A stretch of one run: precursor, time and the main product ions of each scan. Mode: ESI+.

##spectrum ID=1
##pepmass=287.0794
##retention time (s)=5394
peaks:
104.9728=8 177.0166=100 227.1175=5 241.2186=7 245.2618=4
269.2369=22 270.1121=4
$$$$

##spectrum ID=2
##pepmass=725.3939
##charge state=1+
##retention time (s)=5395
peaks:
333.4119=9 351.3353=25 605.6161=11 627.6370=100 665.4235=12
666.6680=9 681.5085=9 706.6699=16 707.5504=12 708.5282=19
$$$$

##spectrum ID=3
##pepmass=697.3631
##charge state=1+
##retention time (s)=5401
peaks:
305.3369=8 311.2453=22 323.3228=36 577.6163=13 599.5307=100
637.4255=14 653.3350=5 678.8969=12 679.5767=16 680.4166=24
$$$$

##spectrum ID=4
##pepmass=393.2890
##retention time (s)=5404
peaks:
261.2123=18 275.1522=20 281.1238=23 290.7323=17 311.2288=19
333.3975=35 335.3248=22 347.2342=24 351.2349=32 375.3390=100
$$$$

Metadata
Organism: Mus musculus
Acquired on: LTQ Orbitrap Velos
Extract: MPLEx chloroform/methanol, lipid phase
Material: brain cortex
Treatment: West Nile virus E218A mutant
Method: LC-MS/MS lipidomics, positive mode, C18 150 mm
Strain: C57BL/6J
Time: 2 days
Dataset: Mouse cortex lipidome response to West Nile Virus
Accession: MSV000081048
